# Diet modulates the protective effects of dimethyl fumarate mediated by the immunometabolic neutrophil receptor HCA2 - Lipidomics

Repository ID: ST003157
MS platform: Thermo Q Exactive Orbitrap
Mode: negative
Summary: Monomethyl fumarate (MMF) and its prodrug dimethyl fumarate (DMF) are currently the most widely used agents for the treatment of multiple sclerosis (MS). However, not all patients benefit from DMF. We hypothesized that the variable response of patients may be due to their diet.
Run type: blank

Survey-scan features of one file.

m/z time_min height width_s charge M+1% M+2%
361.164 9.08 6.3e5 9 1 22 -
293.176 9.08 3.9e5 9 1 19 -
378.154 9.08 3.1e5 9 1 26 -
489.395 9.08 1.5e5 27 - - -
339.200 9.08 1.4e5 14 - - -
534.927 9.08 1.2e5 27 - - -
492.317 9.08 1.1e5 11 - - -
1488.408 9.08 9.6e4 11 - - -
493.324 9.08 9.5e4 9 1 32 -
588.899 9.11 3.8e5 29 1 10 -
520.912 9.11 2.8e5 29 - - -
325.184 9.11 2.4e5 9 1 24 -
602.915 9.11 1.5e5 29 - - -
311.169 9.11 1.4e5 9 1 25 -
452.924 9.11 1.1e5 32 - - -
578.871 9.11 9.5e4 25 - - -
573.292 9.11 8.5e4 6 - - -
656.888 9.13 2.0e5 29 - - -
724.875 9.15 1.6e5 29 - - -
792.864 9.15 1.1e5 28 - - -
670.903 9.15 9.2e4 29 - - -
1137.540 9.50 1.2e6 8 1 48 -
1205.528 9.50 9.6e5 5 1 50 -
1273.514 9.50 6.1e5 4 1 56 -
1341.502 9.50 4.4e5 4 1 53 -
1409.491 9.50 2.8e5 4 - - -
1127.512 9.50 2.3e5 5 - - -
1195.501 9.50 1.7e5 4 - - -
1892.145 9.52 4.9e5 24 - - -
1960.136 9.52 3.1e5 7 - - -
1015.581 9.52 2.7e5 4 - - -
882.579 9.52 2.6e5 22 - - -
1059.524 9.52 2.6e5 4 - - -
1219.543 9.52 1.9e5 5 - - -
933.578 9.55 4.6e6 25 - - -
935.584 9.55 7.8e5 24 - - -
1003.572 9.55 5.7e5 25 - - -
788.578 9.55 4.9e5 18 - - -
855.561 9.55 4.3e5 25 - - -
2712.715 9.55 3.6e5 18 - - -
1703.169 9.55 3.3e5 19 1 88 -
1744.137 9.55 2.8e5 20 - - -
1610.165 9.55 2.6e5 18 - - -
1063.536 9.55 2.0e5 25 - - -
993.537 9.55 1.9e5 27 - - -
948.598 9.55 1.5e5 20 - - -
1756.174 9.59 1.2e6 19 1 37 -
2574.742 9.59 6.5e5 18 1 141 -
797.665 9.59 5.9e5 15 - - -
2301.787 9.59 4.8e5 11 - - -
841.628 9.59 4.6e5 15 1 49 -
797.702 9.59 4.1e5 15 - - -
2437.764 9.59 3.8e5 13 - - -
739.534 9.59 2.7e5 12 - - -
1700.194 9.59 2.7e5 18 1 95 -
797.603 9.62 1.9e8 15 1 46 12
737.582 9.62 2.6e7 15 1 41 10
1550.205 9.62 1.2e7 12 1 96 39
796.597 9.62 1.2e7 15 - - -
1618.192 9.62 6.6e6 15 1 95 46
2302.800 9.62 2.4e6 12 1 124 88
2438.772 9.62 1.9e6 15 1 114 77
736.576 9.62 1.7e6 15 - - -
1549.198 9.62 1.6e6 15 - - -
811.618 9.62 1.6e6 15 1 57 16
2506.758 9.62 1.3e6 15 1 110 87
943.533 9.62 9.8e5 16 1 36 -
1617.184 9.62 7.5e5 15 - - -
879.605 9.62 5.6e5 19 1 53 -
1011.520 9.62 5.3e5 19 1 61 -
795.591 9.62 3.6e5 15 - - -
2497.731 9.62 3.4e5 15 - - -
1567.194 9.62 3.3e5 8 1 64 -
1676.152 9.62 3.2e5 19 1 109 -
1635.181 9.62 3.1e5 18 1 85 -
957.547 9.62 3.0e5 16 - - -
1768.181 9.62 2.9e5 16 1 128 -
1765.128 9.62 2.9e5 16 - - -
2499.735 9.62 2.4e5 15 - - -
1812.128 9.62 2.2e5 21 - - -
1632.206 9.62 2.1e5 15 - - -
865.590 9.65 1.0e7 19 1 50 14
1686.180 9.65 3.8e6 18 1 88 47
2370.786 9.65 2.3e6 12 1 111 102
787.574 9.65 1.0e6 18 - - -
814.594 9.65 5.7e5 20 1 47 -
1685.175 9.65 5.3e5 17 - - -
1608.163 9.65 4.4e5 16 1 73 -
2369.776 9.65 4.1e5 8 - - -
789.572 9.65 3.7e5 19 1 42 -
2429.746 9.65 3.0e5 15 - - -
2505.744 9.65 2.6e5 16 - - -
293.175 9.65 2.1e5 16 - - -
927.561 9.65 1.9e5 20 - - -
1816.136 9.65 1.8e5 19 - - -
934.581 9.67 2.4e6 24 - - -
864.584 9.67 6.7e5 20 - - -
738.530 9.67 4.5e5 16 - - -
1079.508 9.67 4.2e5 20 - - -
1540.176 9.67 3.4e5 19 1 82 74
1753.160 9.67 3.1e5 20 - - -
2710.706 9.67 2.8e5 20 1 113 -
857.560 9.67 2.3e5 18 - - -
805.568 9.67 2.3e5 18 - - -
1690.193 9.67 2.2e5 17 - - -
1771.157 9.67 2.2e5 20 1 94 -
1001.565 9.72 3.0e6 27 1 51 -
1754.167 9.72 2.4e6 19 1 84 -
1822.154 9.72 1.4e6 20 1 97 59
2642.723 9.72 5.2e5 16 1 120 69
361.162 9.72 5.0e5 20 1 18 -
923.549 9.72 4.5e5 25 - - -
932.572 9.72 4.0e5 20 - - -
947.592 9.72 3.2e5 24 - - -
1678.155 9.72 2.6e5 20 - - -
2633.703 9.72 2.4e5 17 - - -
856.563 9.72 2.3e5 8 - - -
489.393 9.72 2.1e5 19 - - -
1836.168 9.72 2.0e5 9 - - -
1890.139 9.76 8.2e5 22 1 110 -
1958.125 9.76 6.2e5 24 1 81 47
991.536 9.76 3.2e5 19 1 45 -
2026.112 9.76 3.0e5 25 1 134 77
1083.566 9.76 2.8e5 14 - - -
1015.581 9.76 2.6e5 17 - - -
1745.139 9.76 2.5e5 20 1 87 50
1893.148 9.76 2.1e5 6 - - -
1821.145 9.76 2.0e5 19 - - -
1147.494 9.76 2.0e5 11 - - -
925.547 9.76 1.9e5 23 - - -
1907.130 9.76 1.6e5 9 - - -
1069.552 9.79 1.8e6 19 1 54 17
1018.555 9.79 2.8e5 14 1 48 -
1151.555 9.79 2.5e5 30 1 59 -
2095.103 9.79 2.4e5 10 1 55 -
1086.542 9.79 2.2e5 14 - - -
1000.559 9.79 2.1e5 15 - - -
2162.083 9.79 2.0e5 8 1 96 -
1813.123 9.79 1.7e5 12 1 69 -
1882.111 9.79 1.5e5 7 - - -
995.546 9.79 1.5e5 25 - - -
1215.482 9.79 1.3e5 8 1 73 -
1976.113 9.79 1.3e5 7 - - -
1884.121 9.79 1.2e5 5 - - -
1013.525 9.79 8.6e4 8 - - -
924.552 9.81 1.7e5 13 - - -
1199.510 9.81 1.4e5 14 - - -
2016.085 9.81 1.2e5 8 - - -
2041.132 9.81 1.1e5 5 - - -
2111.088 9.81 1.1e5 7 - - -
2230.062 9.81 1.0e5 8 1 126 106
1283.468 9.81 9.7e4 7 - - -
2156.062 9.81 8.2e4 8 - - -
1059.523 9.83 3.0e5 17 1 44 46
950.567 9.83 2.1e5 29 - - -
1131.522 9.83 1.9e5 27 - - -
1297.482 9.83 1.1e5 12 - - -
2298.051 9.83 1.0e5 8 - - -
1137.539 9.85 1.3e6 17 1 51 17
1205.527 9.85 9.4e5 17 1 60 18
1273.512 9.85 6.3e5 16 1 51 -
1341.501 9.85 4.1e5 14 1 75 23
1409.489 9.85 3.6e5 10 1 52 -
1127.511 9.85 2.8e5 14 1 53 44
1477.476 9.85 2.3e5 12 1 54 -
1195.500 9.85 2.2e5 16 1 51 38
1219.542 9.85 2.2e5 16 - - -
1154.528 9.85 2.1e5 14 1 51 -
1263.484 9.85 1.8e5 14 1 62 44
1355.516 9.85 1.8e5 10 1 37 -
1287.529 9.85 1.7e5 14 1 53 -
1331.473 9.85 1.6e5 14 - - -
1545.463 9.85 1.6e5 10 1 61 -
1084.572 9.85 1.4e5 12 - - -
1068.547 9.85 1.4e5 12 - - -
1290.501 9.85 1.2e5 14 1 67 -
1423.505 9.85 9.9e4 14 - - -
1491.492 9.85 9.3e4 11 - - -
1045.590 9.85 9.0e4 12 - - -
1974.137 9.85 8.8e4 8 - - -
1467.447 9.85 8.5e4 10 - - -
1426.477 9.85 8.3e4 8 1 49 -
1222.514 9.88 1.3e5 12 1 54 -
1358.487 9.88 1.0e5 10 1 47 -
1613.448 9.90 1.0e5 8 1 72 -
1399.459 9.90 1.0e5 15 - - -
709.552 9.99 9.2e6 12 1 40 10
981.502 9.99 7.2e5 12 1 52 13
1598.130 9.99 1.9e5 11 1 84 -
1530.143 9.99 1.8e5 9 1 71 41
903.485 9.99 1.6e5 12 1 42 35
1462.156 9.99 1.6e5 11 1 102 40
1666.119 9.99 1.5e5 11 1 94 49
794.530 9.99 1.5e5 12 1 40 -
1734.106 9.99 1.3e5 11 1 96 39
1802.094 9.99 1.2e5 9 1 94 48
1321.438 9.99 1.2e5 14 1 61 -
1039.461 9.99 1.2e5 12 1 44 35
1510.077 9.99 1.0e5 7 1 77 -
998.491 9.99 8.9e4 12 1 41 -
1578.063 9.99 8.7e4 7 1 77 -
1107.448 9.99 8.3e4 12 1 51 41
777.540 10.01 2.1e6 12 1 45 11
845.527 10.01 1.2e6 12 1 45 14
913.515 10.01 1.0e6 12 1 47 15
708.546 10.01 5.7e5 12 - - -
1049.490 10.01 5.2e5 12 1 46 13
1117.477 10.01 3.6e5 14 1 47 23
1185.464 10.01 2.3e5 14 1 65 20
767.511 10.01 1.8e5 12 1 55 30
1253.450 10.01 1.8e5 14 1 46 22
776.533 10.01 1.5e5 12 - - -
835.499 10.01 1.2e5 12 1 41 45
971.473 10.01 1.1e5 12 1 51 50
1442.092 10.01 9.9e4 9 1 95 -
844.522 10.01 8.4e4 7 - - -
1389.426 10.04 9.8e4 12 1 48 28
991.459 10.08 9.0e4 14 - - -
993.813 10.23 2.1e5 9 1 62 30
536.396 10.23 1.8e5 14 - - -
602.328 10.23 9.5e4 12 1 47 -
1521.129 10.26 2.5e6 5 1 102 56
509.376 10.26 1.7e6 11 1 33 32
1511.101 10.26 1.4e6 5 1 103 79
1092.729 10.26 1.2e6 11 1 60 25
619.330 10.26 2.3e5 10 1 37 -
609.301 10.26 2.1e5 9 1 34 28
473.428 10.26 2.0e5 11 1 30 -
293.175 10.26 1.8e5 10 1 21 -
1142.711 10.26 1.8e5 9 1 99 51
860.849 10.26 1.5e5 13 - - -
1106.744 10.26 1.5e5 10 1 63 -
983.785 10.26 1.2e5 11 1 79 50
996.824 10.26 1.2e5 11 - - -
1037.705 10.26 1.2e5 6 - - -
1571.112 10.26 1.1e5 8 1 117 -
473.445 10.26 1.1e5 11 - - -
874.864 10.26 1.0e5 13 - - -
1090.744 10.26 8.7e4 14 - - -
473.400 10.29 5.3e7 9 1 33 6
947.808 10.29 6.9e6 9 1 70 24
519.405 10.29 5.1e6 9 1 33 7
1082.701 10.29 1.2e6 7 1 73 55
1950.529 10.29 5.0e5 6 - - -
1072.672 10.29 2.6e5 10 1 53 75
792.861 10.29 1.9e5 11 1 14 -
928.836 10.29 1.3e5 11 - - -
1294.902 10.29 1.2e5 11 1 109 -
1047.733 10.29 1.1e5 8 1 80 -
343.995 10.29 9.1e4 51 - - -
1010.840 10.29 8.5e4 11 - - -
942.852 10.29 8.2e4 14 - - -
664.329 10.38 5.2e5 7 1 38 8
654.300 10.38 4.1e5 7 1 39 32
678.381 10.38 2.4e5 7 1 46 -
644.272 10.38 2.1e5 7 1 30 40
678.346 10.38 1.6e5 7 1 37 -
668.352 10.38 1.4e5 7 1 49 34
821.502 10.59 3.2e5 10 1 54 17
889.490 10.59 1.2e5 10 1 54 16
487.382 10.79 9.8e5 10 1 35 6
581.530 11.30 1.6e5 10 1 36 8
598.520 11.30 1.2e5 10 1 37 8
471.386 11.58 9.4e5 12 1 34 6
501.433 12.70 9.1e4 11 1 34 7
801.607 13.06 1.2e5 12 1 57 17
572.433 13.11 1.3e6 11 1 41 8
649.542 13.39 1.9e5 14 1 40 9
767.446 13.46 8.2e4 11 1 43 38
626.550 13.74 1.4e5 10 1 41 8
609.560 13.76 1.9e5 10 1 45 10
529.463 14.49 1.8e7 8 1 39 8
588.898 14.49 1.1e6 10 1 13 4
520.911 14.49 7.6e5 10 1 10 4
656.886 14.49 6.7e5 10 1 10 5
724.874 14.49 5.3e5 10 1 12 4
602.914 14.49 4.1e5 10 1 13 -
534.926 14.49 2.9e5 10 1 11 -
452.923 14.49 2.2e5 10 1 14 -
646.857 14.49 2.2e5 10 1 6 31
860.850 14.49 2.2e5 10 1 15 7
806.877 14.49 2.1e5 10 1 19 -
578.870 14.49 2.1e5 10 1 10 -
714.845 14.49 1.6e5 10 1 21 51
316.948 14.49 1.6e5 10 - - -
293.176 14.49 1.6e5 10 1 22 -
996.826 14.49 1.3e5 9 1 23 -
850.820 14.49 1.2e5 10 - - -
942.853 14.49 1.2e5 9 - - -
466.939 14.49 1.1e5 10 - - -
384.935 14.49 1.0e5 10 - - -
698.874 14.49 9.8e4 9 - - -
1078.828 14.49 9.8e4 8 - - -
718.858 14.49 9.1e4 9 1 17 -
918.808 14.49 8.8e4 9 1 33 40
1010.842 14.49 8.5e4 9 - - -
796.848 14.49 8.4e4 10 - - -
864.836 14.49 8.3e4 10 - - -
792.862 14.51 3.2e5 10 1 14 7
670.902 14.51 3.0e5 10 1 18 -
738.890 14.51 2.6e5 10 1 12 -
874.865 14.51 1.7e5 9 1 17 -
928.838 14.51 1.6e5 9 - - -
782.833 14.51 1.4e5 10 - - -
616.930 14.51 8.3e4 9 - - -
665.366 14.55 4.6e5 12 1 42 34
675.394 14.55 2.8e5 10 1 62 11
655.337 14.55 1.6e5 12 1 41 62
311.202 14.55 1.1e5 12 1 27 -
734.445 14.57 8.2e4 6 - - -
527.449 14.96 1.0e5 11 1 38 -
527.449 15.32 4.9e5 10 1 38 7
527.447 15.68 3.4e7 9 1 38 7
666.512 15.70 1.9e5 131 1 47 13
666.841 15.72 8.4e4 16 - - -
598.854 15.75 8.5e4 12 - - -
637.590 15.79 1.2e5 10 1 42 -
654.581 15.79 8.6e4 8 1 29 -
542.437 16.07 8.8e4 10 1 41 7
693.550 16.32 1.2e5 10 1 49 12
555.480 17.36 1.2e5 9 1 41 10
677.554 17.38 2.9e5 9 1 55 14
726.288 17.76 1.1e5 11 1 51 15
716.259 17.76 8.7e4 11 1 42 39
999.724 19.45 3.1e5 8 1 67 25
676.397 20.06 9.0e4 14 1 40 40
686.426 20.08 8.7e4 19 - - -
704.429 20.40 9.5e4 10 1 41 -
704.428 20.66 1.1e5 12 - - -
1033.848 20.66 8.5e4 8 1 57 -
534.926 20.68 3.9e5 16 1 12 -
537.901 20.68 1.5e5 17 - - -
378.153 20.68 1.4e5 13 1 29 -
293.176 20.68 1.3e5 16 - - -
616.930 20.68 1.2e5 16 - - -
339.200 20.68 1.1e5 349 1 23 -
497.139 20.68 9.8e4 88 1 24 -
684.917 20.68 8.9e4 16 - - -
588.898 20.73 1.3e6 16 1 10 3
520.910 20.73 1.1e6 16 1 9 5
656.887 20.73 8.3e5 88 1 13 5
724.875 20.73 6.9e5 125 1 12 5
602.914 20.73 5.6e5 16 1 12 4
361.163 20.73 4.5e5 13 1 21 -
670.902 20.73 4.4e5 21 1 13 5
578.869 20.73 3.5e5 17 1 9 34
738.890 20.73 3.4e5 104 1 16 5
646.857 20.73 3.1e5 20 1 11 33
714.846 20.73 2.8e5 79 1 12 32
510.881 20.73 2.5e5 15 1 12 33
384.935 20.73 1.9e5 13 - - -
316.947 20.73 1.6e5 15 - - -
605.889 20.73 1.5e5 32 1 17 -
660.873 20.73 1.5e5 16 1 14 29
673.877 20.73 1.2e5 42 1 18 -
565.127 20.73 1.2e5 73 1 26 -
630.887 20.73 1.1e5 21 - - -
592.886 20.73 1.1e5 49 - - -
633.115 20.73 1.0e5 76 1 21 -
698.874 20.73 9.8e4 37 - - -
429.151 20.73 8.5e4 24 1 20 -
1053.887 20.76 8.3e5 11 1 76 29
792.862 20.76 4.5e5 129 1 14 7
860.850 20.76 3.2e5 67 1 17 -
806.878 20.76 2.7e5 106 1 16 5
928.838 20.76 2.4e5 54 1 20 -
874.865 20.76 2.2e5 26 1 17 -
782.833 20.76 2.1e5 92 1 13 31
996.825 20.76 1.8e5 72 1 20 -
942.853 20.76 1.7e5 47 1 18 -
850.821 20.76 1.4e5 91 1 24 -
1015.835 20.76 1.4e5 7 1 71 -
728.861 20.76 1.4e5 76 1 12 28
796.849 20.76 1.2e5 75 - - -
864.837 20.76 9.9e4 82 1 21 31
741.865 20.76 8.8e4 132 1 36 -
1078.829 20.76 8.3e4 43 1 19 -
918.809 20.80 1.3e5 89 1 16 34
1010.841 20.80 1.2e5 37 1 17 -
1064.813 20.80 1.1e5 61 1 21 -
986.796 20.80 9.6e4 84 1 25 39
961.789 20.87 1.4e5 12 - - -
945.792 21.18 1.6e5 7 1 76 27
1001.858 21.47 9.2e4 10 1 89 -
1053.889 21.56 2.8e5 15 1 80 -
1055.896 21.68 8.5e4 15 - - -
325.184 21.94 1.8e5 315 1 19 -
311.169 21.94 1.0e5 304 1 20 -
578.870 21.96 3.2e5 233 - - -
646.857 21.96 3.1e5 264 1 10 30
510.882 21.96 2.1e5 161 - - -
592.885 21.96 1.2e5 161 - - -
580.867 21.96 1.0e5 159 - - -
378.153 21.96 9.9e4 12 - - -
633.114 21.96 9.1e4 272 - - -
714.845 22.01 3.2e5 263 - - -
782.833 22.01 2.4e5 418 - - -
850.820 22.01 2.0e5 348 1 14 38
728.861 22.01 1.5e5 262 1 10 27
605.889 22.01 1.4e5 348 1 11 -
